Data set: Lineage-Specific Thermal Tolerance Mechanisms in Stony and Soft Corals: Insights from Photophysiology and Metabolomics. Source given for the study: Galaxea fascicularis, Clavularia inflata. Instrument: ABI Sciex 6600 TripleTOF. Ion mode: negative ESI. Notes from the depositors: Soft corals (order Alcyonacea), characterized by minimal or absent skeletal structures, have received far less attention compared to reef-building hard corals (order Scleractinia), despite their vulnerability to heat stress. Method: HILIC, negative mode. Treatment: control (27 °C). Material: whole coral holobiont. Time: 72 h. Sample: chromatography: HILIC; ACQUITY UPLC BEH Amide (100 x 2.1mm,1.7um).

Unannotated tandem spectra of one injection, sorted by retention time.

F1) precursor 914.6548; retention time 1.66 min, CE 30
strong (>30%): 810.650 914.659
medium (5-30%): 103.005 722.514 725.524
weak (<5%): 75.008

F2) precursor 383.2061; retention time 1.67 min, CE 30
strong (>30%): 347.259
medium (5-30%): 347.299 365.271
weak (<5%): 74.023 99.079 137.061 138.056 140.033 151.077 152.074 258.055 329.260

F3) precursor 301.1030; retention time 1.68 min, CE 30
strong (>30%): 41.999 59.014
medium (5-30%): 97.030 125.037 241.090
weak (<5%): 61.991 115.043 116.050 121.035

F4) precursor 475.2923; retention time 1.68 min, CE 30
strong (>30%): 393.240 448.282
weak (<5%): 152.994 375.230

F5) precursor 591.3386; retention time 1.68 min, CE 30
strong (>30%): 564.334 591.343
medium (5-30%): 375.227 514.289 532.313
weak (<5%): 103.005 355.198 448.282 462.297 532.296

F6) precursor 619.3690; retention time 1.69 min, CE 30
strong (>30%): 592.367 619.371
weak (<5%): 421.271 542.317 560.335 560.351

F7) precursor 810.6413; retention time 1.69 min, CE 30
strong (>30%): 810.649
weak (<5%): 630.579 648.591 750.537

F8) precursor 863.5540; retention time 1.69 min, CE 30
strong (>30%): 836.546
medium (5-30%): 748.540 752.560 863.541
weak (<5%): 303.229

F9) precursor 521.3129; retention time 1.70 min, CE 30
strong (>30%): 293.248
medium (5-30%): 153.000 284.258 429.248
weak (<5%): 61.987 152.992 227.033

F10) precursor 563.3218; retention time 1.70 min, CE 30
strong (>30%): 327.232
medium (5-30%): 253.102 293.250
weak (<5%): 253.089 283.245

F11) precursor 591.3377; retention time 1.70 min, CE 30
strong (>30%): 564.333 591.342
weak (<5%): 275.062 393.237 514.288 514.313 532.317

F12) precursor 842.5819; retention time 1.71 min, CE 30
strong (>30%): 782.620
medium (5-30%): 842.590
weak (<5%): 768.576 796.648

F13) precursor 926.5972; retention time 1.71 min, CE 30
strong (>30%): 763.560 780.591 822.625
medium (5-30%): 103.001 736.528 737.526 764.558 764.588 780.618 784.598 807.596 822.666 822.708 926.610

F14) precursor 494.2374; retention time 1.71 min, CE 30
strong (>30%): 159.114 243.169
medium (5-30%): 43.023 61.990 143.070 225.160 305.171

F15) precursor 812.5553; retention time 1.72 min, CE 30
strong (>30%): 812.562
medium (5-30%): 752.562 785.540
weak (<5%): 602.546 632.574 632.595 697.517 738.502 738.524 751.531 782.620 785.573 794.545 809.969

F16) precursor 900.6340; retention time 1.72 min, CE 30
strong (>30%): 796.634 900.642
medium (5-30%): 103.003 737.563 738.544 812.692
weak (<5%): 75.007 711.447 711.528 720.503 781.594 795.586 806.667 840.697

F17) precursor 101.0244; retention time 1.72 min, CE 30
strong (>30%): 83.931

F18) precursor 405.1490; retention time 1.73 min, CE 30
strong (>30%): 216.085
medium (5-30%): 142.053 144.102 172.098
weak (<5%): 41.998 45.034 70.065 84.082 111.044 126.057 156.065 166.009 190.060 212.061

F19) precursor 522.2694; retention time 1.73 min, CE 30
strong (>30%): 333.206
medium (5-30%): 271.204 294.255 315.197
weak (<5%): 127.076 143.034 185.076 193.087 220.107 253.193

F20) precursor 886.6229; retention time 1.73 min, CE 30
strong (>30%): 782.613 886.625
medium (5-30%): 103.003 780.601
weak (<5%): 75.007 458.269 634.360 767.552 780.562 792.586 812.590 854.599

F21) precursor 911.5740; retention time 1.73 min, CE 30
strong (>30%): 722.514
weak (<5%): 911.564

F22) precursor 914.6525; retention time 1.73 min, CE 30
strong (>30%): 810.646 914.653
medium (5-30%): 103.003 724.509 725.525
weak (<5%): 75.009 723.528 725.554 756.587

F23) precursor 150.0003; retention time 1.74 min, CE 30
strong (>30%): 79.957
medium (5-30%): 70.028

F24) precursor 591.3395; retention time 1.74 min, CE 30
strong (>30%): 564.331 591.339
medium (5-30%): 514.294
weak (<5%): 393.240 532.295

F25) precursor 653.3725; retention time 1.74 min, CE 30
strong (>30%): 464.314
medium (5-30%): 253.094 564.330 591.338
weak (<5%): 229.198 273.178 273.192 462.837 531.173

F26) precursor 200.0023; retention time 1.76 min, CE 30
strong (>30%): 57.977 59.018 67.020 139.982 185.016
medium (5-30%): 79.956

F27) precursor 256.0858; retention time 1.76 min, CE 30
strong (>30%): 96.959 182.048
medium (5-30%): 59.015
weak (<5%): 170.999

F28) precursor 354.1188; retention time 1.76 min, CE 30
strong (>30%): 147.044 165.054
medium (5-30%): 103.054 119.050
weak (<5%): 121.025

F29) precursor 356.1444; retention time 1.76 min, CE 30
strong (>30%): 123.091
medium (5-30%): 134.045 167.081
weak (<5%): 127.056 140.074 166.070 338.238

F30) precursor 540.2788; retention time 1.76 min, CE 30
strong (>30%): 351.219
medium (5-30%): 153.054 155.068 161.046 179.139 185.076 205.158 253.098 333.205 347.262 351.126
weak (<5%): 99.046 137.058 351.186

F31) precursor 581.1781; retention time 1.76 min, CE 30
strong (>30%): 142.049 177.029 223.074 267.061 392.108 552.337
medium (5-30%): 112.040 212.091 221.024 235.069 267.100 302.116 346.096 362.272

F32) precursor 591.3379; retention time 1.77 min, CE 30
strong (>30%): 564.329 591.339
medium (5-30%): 514.292 532.305
weak (<5%): 253.091 393.239

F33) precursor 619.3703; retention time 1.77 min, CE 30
strong (>30%): 592.365 619.371
weak (<5%): 421.274 542.325 542.339 560.331

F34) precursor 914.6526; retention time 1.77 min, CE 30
strong (>30%): 810.650 914.664
medium (5-30%): 103.003 725.523
weak (<5%): 75.008 724.522 782.621

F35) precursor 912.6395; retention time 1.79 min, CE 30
strong (>30%): 723.516 808.631 912.638
medium (5-30%): 103.003 722.508 750.521 810.652
weak (<5%): 75.009 303.233 437.288 751.558

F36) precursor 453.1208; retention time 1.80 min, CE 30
strong (>30%): 153.029
medium (5-30%): 220.078 228.078 264.074 264.081
weak (<5%): 75.005 109.039 129.020 148.006 155.073 177.110 191.021 229.085

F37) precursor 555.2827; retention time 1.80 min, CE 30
strong (>30%): 555.288
weak (<5%): 553.520

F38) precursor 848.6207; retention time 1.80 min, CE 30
strong (>30%): 848.624
medium (5-30%): 752.564 810.654 812.655
weak (<5%): 336.219 405.267 458.263 686.513 774.550 786.608 804.598 810.076 812.678 814.607

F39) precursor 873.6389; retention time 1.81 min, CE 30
strong (>30%): 61.989 873.646
medium (5-30%): 769.589 813.659 846.600 846.637
weak (<5%): 684.509 710.531 810.638 812.633 823.616

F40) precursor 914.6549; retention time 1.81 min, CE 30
strong (>30%): 810.642 914.660
medium (5-30%): 103.002 725.538
weak (<5%): 75.008 725.518 735.529 794.614

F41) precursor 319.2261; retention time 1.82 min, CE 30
strong (>30%): 148.001 157.114
medium (5-30%): 156.984

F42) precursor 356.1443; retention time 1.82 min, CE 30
strong (>30%): 123.092
medium (5-30%): 167.081 320.233
weak (<5%): 134.044 149.047 320.218 338.246

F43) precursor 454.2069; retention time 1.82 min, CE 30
strong (>30%): 265.143
medium (5-30%): 153.030
weak (<5%): 154.038 168.068

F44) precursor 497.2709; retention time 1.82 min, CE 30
strong (>30%): 125.056 273.220 290.185 307.200 308.195
medium (5-30%): 261.180

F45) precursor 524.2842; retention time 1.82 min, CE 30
strong (>30%): 335.223
medium (5-30%): 273.225 317.211 331.263 395.253
weak (<5%): 161.047 377.244

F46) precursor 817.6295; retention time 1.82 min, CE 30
strong (>30%): 61.989 776.553
medium (5-30%): 103.003 335.211 395.243 713.514 713.538 743.552 757.598 776.643 781.598 785.561
weak (<5%): 283.239 776.492

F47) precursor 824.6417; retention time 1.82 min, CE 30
strong (>30%): 750.549
weak (<5%): 301.216 824.635

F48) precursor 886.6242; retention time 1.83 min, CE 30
strong (>30%): 782.615 886.628
medium (5-30%): 103.003
weak (<5%): 75.009 778.557

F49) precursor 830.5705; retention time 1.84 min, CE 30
strong (>30%): 726.552 780.593 830.573
medium (5-30%): 61.989 103.004 709.520 756.584 768.588 778.577 783.615 794.601 812.571
weak (<5%): 753.568 794.624

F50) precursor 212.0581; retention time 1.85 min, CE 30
strong (>30%): 59.014
medium (5-30%): 79.957 138.024

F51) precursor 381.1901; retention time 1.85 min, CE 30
strong (>30%): 63.900 85.030 129.022 137.058 151.084 155.106 183.101 192.024 195.134 345.244
medium (5-30%): 59.017 64.045 109.026 111.047

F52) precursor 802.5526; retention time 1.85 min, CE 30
strong (>30%): 752.565
medium (5-30%): 728.562 750.541 802.555
weak (<5%): 303.235 752.655 755.601 784.554 784.587

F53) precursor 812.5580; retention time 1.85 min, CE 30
strong (>30%): 812.557
medium (5-30%): 752.562 785.551
weak (<5%): 303.228 614.449 735.503 735.517 738.504 753.503 753.535 786.779

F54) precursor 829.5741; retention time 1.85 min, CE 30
strong (>30%): 708.507 755.572 767.574 829.564
medium (5-30%): 61.989 707.504 709.508 752.552 754.582 767.549 769.612 779.592 782.602 812.527

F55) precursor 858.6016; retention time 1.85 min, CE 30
strong (>30%): 754.589 784.572 858.603
medium (5-30%): 61.990 103.004 327.233 738.543 739.525 754.566 782.606 782.632 796.607 798.640 808.630

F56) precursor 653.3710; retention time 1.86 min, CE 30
strong (>30%): 464.315

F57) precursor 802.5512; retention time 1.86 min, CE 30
strong (>30%): 752.559
medium (5-30%): 728.566 750.525 802.547
weak (<5%): 303.229 750.555 752.609

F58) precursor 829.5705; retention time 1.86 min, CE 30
strong (>30%): 750.546 755.570 755.590 829.576
medium (5-30%): 61.989 708.503 709.512 752.537 752.560 754.566 767.577 779.593
weak (<5%): 767.611 769.616

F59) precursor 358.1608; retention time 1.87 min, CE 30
strong (>30%): 142.086 169.050 169.085
medium (5-30%): 59.016 70.030 148.012 161.046 169.065 182.056 222.944 223.260 223.748 224.144 225.905

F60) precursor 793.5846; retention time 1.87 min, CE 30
strong (>30%): 752.561
medium (5-30%): 303.232
weak (<5%): 751.556 752.634 754.585 754.623 755.597 793.594

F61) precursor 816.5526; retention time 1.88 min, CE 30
strong (>30%): 712.540 756.599
medium (5-30%): 103.003 742.510 742.539 752.582 754.566 756.558 766.541 766.570 780.602 784.555
weak (<5%): 75.007 755.551

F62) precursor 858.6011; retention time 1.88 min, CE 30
strong (>30%): 752.564 754.587 784.571 858.604
medium (5-30%): 327.232 739.531 784.647
weak (<5%): 103.004 303.226 592.530 764.546 781.603 806.621 826.613

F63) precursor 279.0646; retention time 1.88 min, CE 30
strong (>30%): 61.988 136.002 202.013 234.047
medium (5-30%): 94.028 106.979 220.031

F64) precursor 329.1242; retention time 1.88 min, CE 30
strong (>30%): 135.076

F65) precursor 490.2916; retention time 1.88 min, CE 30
strong (>30%): 490.294
weak (<5%): 61.992 78.960 152.995 196.029 204.990 348.042

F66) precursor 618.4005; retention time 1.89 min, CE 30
strong (>30%): 591.346
medium (5-30%): 420.252 465.314 559.315 591.306

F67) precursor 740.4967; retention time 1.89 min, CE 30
strong (>30%): 179.010 537.488 560.510 627.172 627.217 740.498
medium (5-30%): 255.238 377.249 591.362

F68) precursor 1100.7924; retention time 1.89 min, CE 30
strong (>30%): 1100.806
medium (5-30%): 335.226 750.536 778.560 778.584 852.606
weak (<5%): 335.210 748.528

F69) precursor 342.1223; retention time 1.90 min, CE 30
strong (>30%): 126.055
medium (5-30%): 61.989 109.070 109.078 112.018 153.071

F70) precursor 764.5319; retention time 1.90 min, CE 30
strong (>30%): 726.547 764.534
medium (5-30%): 301.219 331.261 728.553
weak (<5%): 257.228 301.206 301.229 303.213 546.512 762.076

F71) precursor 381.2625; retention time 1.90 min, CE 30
strong (>30%): 155.108 183.102
medium (5-30%): 85.031 97.033 114.034 167.110 179.146 189.128 195.136 207.140 223.139 345.229 345.245 363.245

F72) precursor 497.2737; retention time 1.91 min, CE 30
strong (>30%): 261.148

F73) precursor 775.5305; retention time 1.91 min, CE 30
strong (>30%): 61.988 715.574 775.534
medium (5-30%): 712.551 715.546

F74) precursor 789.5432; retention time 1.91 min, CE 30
strong (>30%): 61.989 726.555 789.536
medium (5-30%): 707.510 715.573 729.579 739.546
weak (<5%): 303.227 729.538

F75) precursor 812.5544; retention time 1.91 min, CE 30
strong (>30%): 812.557
medium (5-30%): 752.561 785.544
weak (<5%): 735.498 738.499 738.526 753.541

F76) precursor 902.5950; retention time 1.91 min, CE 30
strong (>30%): 739.509 740.532 783.591 798.595
medium (5-30%): 103.004 255.227 283.239 327.229 341.237 722.514 739.544 792.566 798.634 902.606

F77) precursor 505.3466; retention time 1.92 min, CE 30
strong (>30%): 478.330
medium (5-30%): 423.277 423.294
weak (<5%): 505.353

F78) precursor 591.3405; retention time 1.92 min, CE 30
strong (>30%): 564.332 591.341
medium (5-30%): 514.291
weak (<5%): 393.238 532.306

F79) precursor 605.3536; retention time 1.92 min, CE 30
strong (>30%): 490.328 578.346
medium (5-30%): 490.371 514.283 518.330 564.333 591.346 605.351
weak (<5%): 421.279 546.318 578.425

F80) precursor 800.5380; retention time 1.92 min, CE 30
strong (>30%): 726.543 750.546
medium (5-30%): 301.216 679.456 800.534
weak (<5%): 277.223 740.531 740.574 764.461 764.523

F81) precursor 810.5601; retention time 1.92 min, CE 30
strong (>30%): 750.557
medium (5-30%): 301.214 630.567 630.586 707.496 736.533 736.571 750.527 753.556 766.592 783.547
weak (<5%): 89.025 119.033 736.502

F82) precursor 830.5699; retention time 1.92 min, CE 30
strong (>30%): 726.552 756.598 780.594 830.567
medium (5-30%): 61.988 103.004 709.519 710.524 755.568 768.603 778.577
weak (<5%): 75.009 753.564 754.574

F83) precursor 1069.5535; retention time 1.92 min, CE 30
strong (>30%): 1069.560
weak (<5%): 707.492 766.589

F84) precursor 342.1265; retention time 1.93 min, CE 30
strong (>30%): 126.055 153.066
medium (5-30%): 109.076 152.990 156.062
weak (<5%): 61.987

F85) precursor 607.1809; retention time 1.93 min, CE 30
strong (>30%): 531.168
medium (5-30%): 535.205 563.207 580.354

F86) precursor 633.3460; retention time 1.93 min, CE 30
strong (>30%): 606.341 606.371
medium (5-30%): 61.987

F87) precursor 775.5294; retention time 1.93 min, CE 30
strong (>30%): 61.988 715.546
medium (5-30%): 712.538 715.613
weak (<5%): 714.534 725.550

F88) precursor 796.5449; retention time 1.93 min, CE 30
strong (>30%): 315.196 466.330 608.186 722.492 764.504 764.535 769.542
medium (5-30%): 281.249 332.258 711.454 711.489 719.551 722.531 755.588

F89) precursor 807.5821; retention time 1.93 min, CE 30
strong (>30%): 686.508 703.467 750.544 755.591 757.603 764.561
medium (5-30%): 61.991 417.229 417.247 687.515 732.596 733.588 757.585 766.561

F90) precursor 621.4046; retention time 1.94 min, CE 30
strong (>30%): 577.242 594.367
medium (5-30%): 327.229 328.236 422.276 544.336 562.336
weak (<5%): 486.218 492.342 545.202 547.341 575.419 593.365 603.220

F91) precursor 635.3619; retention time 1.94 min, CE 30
strong (>30%): 608.355
medium (5-30%): 283.262 351.091
weak (<5%): 324.085 558.328 576.336 576.352
